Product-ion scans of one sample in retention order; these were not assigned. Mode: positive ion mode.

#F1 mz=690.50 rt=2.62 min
65.9068 (1), 114.0919 (1), 313.0336 (1), 314.0367 (1), 330.0366 (1), 331.0384 (1), 345.0599 (5), 346.0612 (3), 347.0661 (1), 397.3253 (1), 438.4286 (1), 690.4965 (100)

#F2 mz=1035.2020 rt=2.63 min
85.0289 (2), 119.0495 (2), 147.0439 (32), 148.0471 (2), 185.0421 (25), 219.0183 (3), 241.0201 (2), 260.9844 (3), 322.9843 (16), 345.0589 (11), 346.0623 (3), 366.9983 (3), 367.0423 (70), 368.0472 (4), 383.8213 (2), 529.0953 (100), 529.1882 (5), 529.2045 (4), 530.0964 (9), 920.2957 (2)

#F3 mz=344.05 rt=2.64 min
285.0392 (11), 301.0340 (3), 312.0265 (3), 313.0341 (100), 314.0418 (7), 315.0131 (11), 329.0291 (5), 330.0367 (94)

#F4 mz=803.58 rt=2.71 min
64.8863 (3), 803.5817 (100)

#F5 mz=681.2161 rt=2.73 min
65.9069 (2), 65.9118 (1), 65.9148 (2), 114.0917 (15), 115.0952 (2), 153.0181 (2), 159.0417 (21), 192.0032 (2), 209.0452 (2), 209.1655 (2), 226.1913 (1), 228.1601 (5), 322.2498 (2), 337.0531 (18), 351.1201 (9), 352.1273 (2), 366.1437 (12), 367.1523 (17), 368.1570 (2), 474.1116 (2), 666.1976 (2), 681.2153 (100)

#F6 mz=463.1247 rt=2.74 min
114.0918 (16), 135.0443 (100), 136.0477 (6), 153.0186 (2), 209.1656 (3), 233.0446 (2)

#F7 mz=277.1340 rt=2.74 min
114.0918 (1), 147.0444 (1), 262.1103 (14), 263.1139 (2), 277.1338 (100)

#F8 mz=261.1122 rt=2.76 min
129.0697 (3), 131.0854 (6), 141.0697 (10), 157.0647 (5), 158.0723 (3), 159.0802 (10), 169.0646 (11), 170.0725 (7), 174.0672 (8), 175.0749 (4), 186.0675 (16), 187.0744 (4), 189.0908 (45), 190.0944 (5), 191.1061 (4), 192.9620 (4), 201.0907 (100), 202.0942 (9), 219.1012 (61), 220.1039 (6), 261.1095 (8)

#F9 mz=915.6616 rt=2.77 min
64.6665 (2), 915.6611 (100)

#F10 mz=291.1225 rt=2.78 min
129.0701 (4), 131.0853 (6), 143.0855 (5), 159.0804 (20), 161.0959 (6), 170.0723 (17), 171.0802 (12), 173.0600 (4), 187.0752 (28), 189.0910 (13), 198.0675 (10), 199.0751 (10), 204.0779 (10), 216.0781 (24), 217.0844 (6), 219.1010 (4), 221.1169 (5), 231.1014 (70), 232.1049 (8), 249.1119 (100), 250.1152 (12), 291.1224 (38)

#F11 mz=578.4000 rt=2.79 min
114.0915 (1), 333.2140 (2), 351.2247 (1), 362.2407 (1), 380.2500 (2), 381.2549 (1), 446.2962 (2), 493.3354 (1), 494.3359 (1), 578.3962 (100)

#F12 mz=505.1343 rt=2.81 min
96.0810 (3), 114.0915 (28), 115.0949 (4), 117.0336 (4), 145.0283 (48), 146.0316 (3), 177.0545 (100), 178.0579 (8), 191.0337 (10), 193.0495 (4), 195.0287 (9), 197.0444 (5), 205.0494 (6), 209.1648 (3), 219.0646 (3), 221.0443 (4), 223.0598 (5), 228.1594 (4), 233.0442 (16), 247.0604 (3), 251.0546 (3), 263.0548 (3)

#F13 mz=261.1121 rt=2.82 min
131.0854 (4), 141.0697 (9), 157.0647 (4), 158.0727 (2), 159.0803 (12), 169.0645 (10), 170.0724 (5), 174.0674 (9), 175.0754 (4), 186.0674 (14), 187.0741 (3), 189.0908 (45), 190.0941 (4), 191.1064 (4), 201.0909 (100), 202.0942 (11), 213.0912 (2), 217.0857 (2), 219.1013 (58), 220.1047 (6), 261.1114 (9)

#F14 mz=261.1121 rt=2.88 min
63.9238 (4), 131.0855 (5), 141.0698 (10), 157.0646 (4), 158.0725 (3), 159.0804 (10), 169.0646 (10), 170.0723 (7), 174.0674 (9), 175.0750 (4), 186.0672 (13), 187.0743 (3), 189.0908 (45), 190.0939 (4), 191.1068 (5), 201.0909 (100), 202.0941 (10), 217.0859 (2), 219.1014 (61), 220.1046 (7), 261.1116 (9)

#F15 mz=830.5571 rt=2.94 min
784.5610 (100), 785.5622 (33), 802.5700 (87), 803.5606 (91), 804.5558 (23), 830.5678 (35)

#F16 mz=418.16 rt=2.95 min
55.0186 (4), 107.0494 (4), 114.0917 (20), 133.0648 (16), 151.0386 (4), 154.0627 (11), 161.0596 (47), 165.0544 (4), 167.0701 (100), 168.0750 (12), 173.0597 (14), 180.0780 (27), 181.0493 (58), 182.0936 (9), 191.0705 (9), 193.0860 (8), 205.0861 (8), 207.0651 (3), 208.0722 (4), 210.0887 (3), 233.0812 (8), 401.0540 (7)

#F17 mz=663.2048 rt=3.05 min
65.9023 (4), 65.9075 (4), 65.9124 (10), 67.0322 (5), 114.0916 (5), 118.9887 (4), 159.0417 (26), 305.0624 (8), 381.1298 (55), 400.2495 (5), 495.8118 (5), 528.6935 (5), 595.8770 (5), 663.2034 (100)

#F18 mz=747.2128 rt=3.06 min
59.0599 (2), 93.0990 (2), 95.0495 (4), 103.0393 (3), 103.0474 (2), 121.0284 (19), 123.0440 (4), 162.8591 (3), 163.0389 (5), 167.0700 (3), 205.0853 (4), 209.0442 (100), 210.0482 (3), 245.0799 (3), 249.1109 (3), 251.0551 (3), 251.0911 (5), 385.3831 (3), 618.6381 (3), 673.5136 (3), 713.0805 (2)

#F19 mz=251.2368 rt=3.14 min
55.0548 (22), 57.0704 (12), 67.0547 (39), 69.0703 (49), 71.0858 (12), 81.0702 (93), 83.0858 (35), 93.0702 (15), 95.0858 (100), 97.1013 (31), 107.0855 (15), 109.1014 (37), 111.1167 (12), 121.1014 (21), 123.1165 (18), 135.1163 (15), 137.1322 (16), 149.1327 (11), 191.0335 (17), 205.0499 (30), 233.0443 (20), 251.2363 (23)

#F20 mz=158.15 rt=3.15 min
55.9350 (41), 70.9583 (3), 72.9376 (6), 73.9454 (4), 78.9974 (20), 88.9687 (8), 89.9401 (3), 90.9480 (9), 97.0078 (29), 102.0915 (14), 106.9921 (100), 107.9506 (8), 114.9716 (5), 117.9348 (5), 117.9595 (9), 125.0025 (97), 125.9610 (4), 128.9506 (54), 135.9452 (25), 146.9611 (15), 153.9557 (8), 158.1537 (32)

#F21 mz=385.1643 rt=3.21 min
137.0234 (9), 295.0962 (3), 309.1124 (2), 310.1195 (100), 311.1227 (13), 339.1223 (5), 354.1460 (35), 355.1508 (6), 385.1628 (2)

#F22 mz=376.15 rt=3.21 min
228.0774 (4), 229.0857 (100), 230.0890 (31), 241.0856 (48), 242.0889 (17), 287.0910 (7), 288.0943 (3)

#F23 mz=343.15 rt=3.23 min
65.0163 (15), 121.0284 (7), 169.1008 (21), 173.0956 (7), 181.0495 (8), 183.0801 (12), 197.0957 (28), 201.0910 (12), 211.0750 (30), 215.1064 (23), 225.0905 (100), 226.0941 (9), 237.1266 (10), 243.1015 (31), 251.1428 (18), 261.1267 (5), 279.1372 (27), 297.1481 (11), 315.1587 (79), 316.1618 (10), 325.1424 (9), 343.1530 (12)

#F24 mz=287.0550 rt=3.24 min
65.8839 (1), 69.0702 (1), 81.0701 (1), 83.0859 (1), 95.0859 (1), 97.0652 (1), 105.0704 (1), 119.0855 (1), 121.0283 (1), 121.1012 (1), 129.8440 (1), 145.1006 (1), 197.0954 (1), 213.0541 (1), 219.7897 (1), 226.2178 (1), 241.0854 (22), 241.1954 (2), 242.0889 (3), 263.9397 (1), 269.0816 (2), 287.0547 (100)

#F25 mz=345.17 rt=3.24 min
121.0648 (11), 147.0803 (4), 149.0959 (4), 161.0960 (3), 163.0750 (4), 191.0697 (6), 199.1118 (7), 205.0853 (8), 227.1074 (4), 285.0386 (12), 299.1635 (16), 312.0263 (3), 313.0337 (100), 314.0397 (24), 315.0129 (12), 317.1741 (46), 318.1777 (8), 327.1578 (10), 329.0289 (5), 330.0363 (92), 331.0399 (12), 345.1678 (10)

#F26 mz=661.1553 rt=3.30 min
139.0387 (6), 153.0912 (3), 179.0699 (19), 217.0860 (3), 245.0078 (16), 245.0804 (24), 297.0387 (51), 298.0429 (4), 299.0177 (7), 299.0539 (7), 299.0905 (5), 309.0754 (5), 311.0895 (9), 315.0498 (10), 327.0856 (100), 328.0886 (11), 341.0286 (30), 355.0777 (6), 377.0641 (5), 419.0743 (9), 465.0794 (8), 475.0984 (6)

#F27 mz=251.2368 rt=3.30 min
55.0550 (20), 57.0704 (10), 67.0548 (34), 69.0704 (44), 81.0703 (90), 83.0860 (37), 93.0700 (15), 95.0858 (100), 97.1014 (27), 105.0704 (9), 107.0858 (19), 109.1014 (43), 121.1012 (24), 123.1168 (18), 135.1173 (19), 147.1163 (9), 149.1324 (13), 191.0338 (12), 205.0494 (17), 233.0437 (17), 233.2271 (6), 251.2368 (15)

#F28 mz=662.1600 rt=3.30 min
139.0392 (6), 179.0701 (22), 217.0859 (6), 245.0073 (16), 245.0802 (23), 246.0835 (5), 297.0389 (45), 298.0422 (13), 299.0181 (5), 299.0543 (7), 299.0905 (5), 309.0756 (6), 311.0908 (12), 315.0489 (8), 327.0858 (100), 328.0890 (32), 341.0290 (25), 342.0323 (8), 355.0798 (6), 419.0724 (6), 465.0800 (8), 475.1025 (6)

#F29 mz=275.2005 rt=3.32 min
55.0548 (14), 67.0547 (27), 69.0704 (22), 79.0547 (20), 81.0702 (35), 83.0859 (15), 91.0546 (39), 93.0702 (28), 95.0858 (30), 105.0700 (64), 107.0859 (33), 109.1011 (18), 119.0855 (55), 121.1012 (24), 131.0850 (21), 133.1011 (100), 145.1011 (26), 147.1167 (57), 149.0967 (14), 159.1167 (24), 163.1118 (13), 275.1998 (73)

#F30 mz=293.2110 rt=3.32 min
55.0549 (32), 67.0547 (60), 69.0704 (43), 79.0546 (36), 81.0702 (100), 83.0860 (43), 93.0702 (57), 95.0858 (66), 97.0649 (31), 97.1013 (39), 105.0701 (61), 107.0858 (88), 109.1014 (44), 119.0855 (38), 121.1014 (41), 125.0960 (43), 131.0853 (31), 133.1012 (52), 145.1010 (29), 147.1167 (42), 149.0957 (41), 275.2002 (67)

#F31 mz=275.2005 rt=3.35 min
55.0548 (19), 67.0547 (23), 69.0704 (21), 79.0547 (26), 81.0704 (46), 91.0546 (36), 93.0702 (35), 95.0859 (39), 105.0701 (60), 107.0856 (37), 109.1016 (17), 119.0856 (56), 121.1013 (21), 131.0854 (23), 133.1011 (100), 134.1044 (20), 145.1007 (25), 147.1167 (55), 148.1199 (18), 159.1165 (21), 161.1319 (16), 275.2001 (60)

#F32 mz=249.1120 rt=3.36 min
64.9091 (22), 67.0547 (12), 95.0856 (25), 107.0856 (14), 109.1013 (12), 119.0491 (64), 121.1011 (15), 129.0697 (20), 131.0855 (35), 157.0644 (16), 159.0802 (65), 161.0955 (29), 187.0751 (49), 188.9248 (22), 189.0909 (28), 189.1264 (12), 203.9380 (17), 204.0773 (27), 208.9433 (17), 226.9544 (14), 231.1013 (19), 249.1113 (100)

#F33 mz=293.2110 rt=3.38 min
55.0548 (37), 67.0549 (71), 69.0704 (39), 79.0547 (46), 81.0703 (100), 83.0860 (28), 91.0546 (24), 93.0701 (67), 95.0858 (87), 97.1013 (24), 105.0701 (36), 107.0857 (70), 109.1014 (46), 119.0853 (38), 121.1013 (54), 125.0960 (26), 133.1011 (44), 145.1009 (32), 147.1171 (31), 149.0962 (24), 151.1117 (23), 275.2003 (53)

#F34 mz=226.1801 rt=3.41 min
55.0549 (19), 57.0705 (20), 67.0548 (19), 69.0704 (31), 71.0860 (14), 81.0703 (66), 83.0859 (74), 93.0702 (24), 95.0858 (56), 97.0650 (19), 97.1015 (51), 100.0759 (17), 107.0857 (42), 111.0807 (15), 114.0916 (12), 121.1012 (38), 124.1121 (17), 163.1479 (54), 173.1323 (13), 180.1744 (100), 181.1585 (15), 226.1798 (32)

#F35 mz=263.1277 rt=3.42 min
60.0450 (2), 64.9614 (3), 95.0858 (3), 109.1015 (4), 128.0621 (4), 133.0652 (4), 143.0854 (39), 144.0885 (3), 171.0802 (50), 172.0838 (5), 175.0752 (100), 176.0787 (9), 177.0908 (14), 188.0835 (3), 196.0177 (3), 202.8955 (3), 203.1064 (18), 203.9302 (3), 204.1097 (2), 209.9963 (3), 220.9052 (3)

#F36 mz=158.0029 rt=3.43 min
55.9351 (30), 72.9376 (5), 73.9454 (3), 74.9380 (4), 76.9334 (3), 78.9975 (19), 88.9688 (5), 89.9402 (2), 90.9481 (6), 97.0079 (27), 106.9921 (100), 107.9505 (6), 114.9716 (4), 115.9642 (12), 117.9349 (4), 117.9595 (10), 125.0025 (89), 125.9610 (3), 128.9507 (42), 135.9452 (22), 146.9611 (9), 153.9557 (6)

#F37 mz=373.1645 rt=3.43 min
65.9086 (6), 65.9117 (6), 129.0697 (8), 137.0595 (89), 151.0752 (44), 157.0650 (25), 161.0590 (8), 163.0751 (7), 175.0751 (8), 189.0904 (40), 221.0596 (15), 221.0955 (19), 225.0908 (9), 249.0914 (6), 253.0854 (24), 253.1221 (43), 255.0649 (100), 267.1009 (20), 273.0756 (47), 281.1161 (7), 285.1114 (32), 294.9553 (39)

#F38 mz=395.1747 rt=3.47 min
57.0705 (3), 96.0810 (3), 98.0967 (100), 99.1003 (4), 182.1537 (12), 311.1166 (49), 312.1201 (6)

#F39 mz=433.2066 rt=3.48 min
55.0549 (6), 83.0496 (9), 83.0860 (3), 101.0598 (3), 111.0442 (22), 113.0599 (2), 127.0754 (6), 129.0547 (3), 155.0701 (100), 156.0735 (5), 173.0807 (19), 217.1071 (10)

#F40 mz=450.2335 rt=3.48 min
83.0497 (3), 111.0444 (12), 127.0751 (3), 155.0702 (100), 156.0739 (6), 173.0808 (27), 217.1071 (15), 389.1800 (3), 433.2101 (7)

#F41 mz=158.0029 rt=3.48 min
55.9351 (31), 72.9376 (5), 73.9454 (3), 74.9380 (4), 76.9335 (3), 78.9975 (20), 88.9688 (6), 89.9401 (3), 90.9480 (7), 97.0079 (28), 106.9921 (100), 107.9506 (7), 114.9717 (5), 115.9642 (11), 117.9348 (4), 117.9596 (10), 125.0025 (87), 125.9609 (3), 128.9507 (42), 135.9452 (21), 146.9612 (10), 153.9556 (5)

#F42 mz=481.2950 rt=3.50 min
65.0178 (13), 67.0548 (41), 95.0494 (100), 95.0857 (6), 97.0648 (23), 105.0701 (13), 111.0805 (15), 119.0857 (10), 121.1011 (9), 123.0806 (18), 133.1007 (11), 135.0804 (6), 145.1013 (13), 147.1171 (20), 153.0180 (36), 157.1008 (6), 159.1165 (15), 161.0957 (10), 161.1324 (10), 171.1167 (13), 175.1113 (6), 189.1267 (24)

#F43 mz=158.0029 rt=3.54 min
55.9350 (30), 72.9376 (4), 73.9455 (3), 74.9381 (4), 76.9334 (3), 78.9975 (19), 88.9687 (6), 89.9401 (3), 90.9480 (7), 97.0079 (26), 106.9921 (100), 107.9505 (6), 114.9716 (4), 115.9641 (11), 117.9348 (4), 117.9596 (9), 125.0025 (86), 125.9610 (3), 128.9507 (39), 135.9452 (18), 146.9611 (9), 153.9557 (5)

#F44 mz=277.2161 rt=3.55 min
67.0548 (46), 69.0704 (35), 71.0861 (33), 79.0547 (53), 81.0703 (66), 83.0859 (28), 93.0701 (100), 95.0858 (42), 97.0653 (23), 105.0700 (29), 107.0857 (71), 109.1012 (29), 119.0857 (34), 121.1012 (51), 133.1010 (28), 135.1166 (53), 147.1166 (26), 149.1323 (30), 151.0392 (24), 161.1324 (23), 233.1164 (42), 277.2164 (50)

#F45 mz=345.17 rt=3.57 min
106.0415 (11), 123.0442 (16), 131.0493 (5), 137.0596 (38), 138.0676 (51), 139.0708 (9), 150.0675 (3), 163.0747 (4), 175.0753 (4), 189.0909 (8), 197.0957 (6), 198.1016 (3), 225.0906 (3), 227.1065 (3), 255.1019 (3), 285.0390 (6), 313.0337 (62), 314.0398 (9), 315.0142 (6), 330.0365 (56), 331.0388 (6), 345.1692 (100)

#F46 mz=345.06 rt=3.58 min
106.0416 (2), 123.0440 (4), 137.0597 (7), 138.0677 (11), 189.0908 (2), 285.0391 (12), 286.0452 (3), 301.0345 (4), 312.0260 (4), 313.0340 (100), 314.0385 (18), 315.0132 (11), 329.0294 (6), 330.0367 (91), 331.0397 (11), 345.0602 (72)

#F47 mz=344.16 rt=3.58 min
137.0597 (4), 138.0676 (7), 269.0083 (3), 285.0391 (12), 286.0108 (4), 301.0337 (6), 312.0258 (3), 313.0339 (100), 314.0412 (5), 315.0131 (11), 329.0289 (12), 330.0366 (94)

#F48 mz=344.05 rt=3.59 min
137.0597 (2), 138.0674 (4), 269.0076 (3), 273.0393 (2), 285.0390 (11), 286.0105 (5), 301.0338 (7), 312.0262 (3), 313.0339 (100), 314.0416 (5), 315.0130 (11), 329.0290 (12), 330.0366 (91), 344.0522 (6)

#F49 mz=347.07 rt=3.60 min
285.0392 (3), 286.0423 (12), 287.0456 (4), 302.0376 (2), 313.0326 (11), 314.0372 (100), 315.0403 (33), 316.0152 (13), 316.0456 (2), 317.0183 (4), 330.0341 (11), 331.0399 (93), 332.0419 (28), 333.0449 (2), 347.0657 (24)

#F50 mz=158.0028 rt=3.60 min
55.9351 (29), 72.9377 (5), 73.9454 (3), 74.9380 (5), 76.9335 (4), 78.9975 (20), 88.9688 (5), 89.9403 (3), 90.9481 (6), 97.0080 (26), 106.9922 (100), 107.9507 (6), 114.9718 (4), 115.9643 (13), 117.9350 (4), 117.9596 (12), 125.0026 (89), 125.9610 (3), 128.9508 (40), 135.9453 (19), 146.9612 (11), 153.9558 (5)

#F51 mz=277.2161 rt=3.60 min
55.0549 (29), 67.0549 (52), 69.0704 (33), 71.0861 (29), 79.0547 (51), 81.0704 (75), 83.0860 (24), 91.0547 (20), 93.0703 (100), 95.0858 (53), 105.0700 (22), 107.0858 (62), 109.1013 (29), 111.0807 (20), 119.0858 (30), 121.1013 (43), 133.1012 (27), 135.1168 (56), 147.1168 (23), 149.1323 (33), 161.1324 (22), 277.2156 (72)

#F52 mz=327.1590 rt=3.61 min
89.0600 (4), 103.0543 (9), 109.0651 (3), 109.1012 (3), 123.0805 (3), 131.0491 (30), 133.0647 (51), 135.0801 (16), 137.0596 (100), 138.0628 (3), 145.0647 (9), 151.0752 (12), 161.0596 (3), 163.0753 (90), 164.0787 (4), 189.0920 (3), 213.0911 (3), 227.1062 (13), 239.1434 (4), 241.0863 (17), 263.1073 (3), 327.1584 (46)

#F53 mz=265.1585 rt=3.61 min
95.0859 (5), 109.1015 (5), 179.0860 (4), 181.1011 (12), 182.1083 (4), 192.0930 (4), 193.1007 (9), 195.1168 (48), 196.1212 (6), 207.1167 (35), 208.1240 (13), 209.0961 (4), 209.1322 (8), 222.1399 (7), 223.1132 (5), 223.1478 (16), 232.1246 (6), 237.1637 (24), 238.1671 (4), 247.1492 (8), 250.1352 (5), 265.1585 (100)

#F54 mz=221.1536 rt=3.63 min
69.0704 (6), 81.0703 (6), 93.0702 (4), 95.0857 (9), 101.9505 (4), 105.0700 (7), 107.0858 (7), 109.1013 (4), 119.0856 (33), 120.0890 (3), 121.1012 (5), 133.1012 (21), 135.1168 (3), 147.1167 (13), 161.1328 (4), 174.9847 (7), 175.1480 (100), 176.1513 (12), 193.1590 (2), 203.1433 (2), 203.1793 (3), 221.1526 (9)

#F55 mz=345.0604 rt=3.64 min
270.0144 (3), 285.0391 (12), 286.0420 (5), 302.0386 (3), 312.0247 (3), 313.0336 (100), 314.0376 (40), 315.0124 (12), 315.0421 (4), 316.0165 (4), 329.0289 (6), 330.0363 (84), 331.0396 (31), 332.0419 (3), 345.0598 (67)

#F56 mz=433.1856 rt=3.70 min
65.9105 (2), 67.0547 (5), 173.0960 (9), 177.0547 (3), 243.1014 (8), 267.1378 (15), 277.1231 (9), 280.1088 (10), 281.1166 (17), 295.1324 (100), 296.1371 (20), 308.1046 (5), 313.1428 (10), 323.1266 (9), 327.1582 (4), 340.1303 (5), 345.1701 (7), 355.1541 (14)

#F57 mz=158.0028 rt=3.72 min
55.9351 (29), 69.0704 (4), 72.9377 (4), 73.9454 (3), 74.9380 (5), 76.9335 (3), 78.9975 (19), 88.9688 (5), 89.9402 (3), 90.9481 (6), 97.0079 (23), 106.9922 (100), 107.9506 (5), 114.9716 (5), 115.9642 (13), 117.9349 (5), 117.9596 (10), 125.0025 (82), 128.9507 (37), 135.9452 (18), 146.9611 (8), 153.9558 (5)

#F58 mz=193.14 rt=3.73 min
72.0449 (4), 100.0760 (8), 119.0492 (100), 120.0525 (17), 193.1415 (12)

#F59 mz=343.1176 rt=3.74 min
257.0804 (17), 298.0838 (1), 299.0901 (7), 300.0984 (1), 313.0662 (1), 327.0861 (22), 328.0932 (31), 329.0526 (3), 329.0967 (3), 343.1173 (100)

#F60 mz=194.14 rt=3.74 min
72.0450 (4), 100.0760 (6), 101.0793 (5), 119.0494 (52), 120.0527 (100), 121.0552 (8), 166.9953 (3), 185.0058 (3)

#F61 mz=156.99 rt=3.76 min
53.9397 (3), 72.9376 (2), 74.9380 (14), 78.9975 (16), 92.9484 (4), 97.0079 (30), 106.9922 (93), 115.9642 (52), 116.0053 (2), 125.0025 (100), 126.9554 (4), 133.9746 (9)

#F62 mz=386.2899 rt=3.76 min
56.0501 (3), 72.0813 (13), 81.0704 (11), 86.0969 (15), 88.0761 (100), 95.0861 (3), 112.1124 (3), 114.0913 (9), 123.1169 (28), 170.1543 (8), 217.1436 (3)

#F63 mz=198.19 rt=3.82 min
57.0705 (3), 69.0704 (2), 74.0970 (5), 83.0860 (3), 97.1016 (2), 100.0759 (2), 114.0915 (8), 125.0026 (2), 151.0387 (4), 165.0545 (100), 166.0578 (33), 167.0596 (3), 174.9853 (3)

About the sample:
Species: Euphorbiaceae
Instrument: Q-Exactive Plus
Study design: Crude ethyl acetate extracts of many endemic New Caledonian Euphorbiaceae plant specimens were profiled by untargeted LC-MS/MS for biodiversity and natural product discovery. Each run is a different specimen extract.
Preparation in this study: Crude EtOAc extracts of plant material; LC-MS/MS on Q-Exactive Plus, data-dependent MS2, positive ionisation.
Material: plant crude extract
Extract: ethyl acetate
Setting: New Caledonia
Method: Q-Exactive Plus, ddMS2, positive mode
Project: New Caledonian Euphorbiaceae part2
Repository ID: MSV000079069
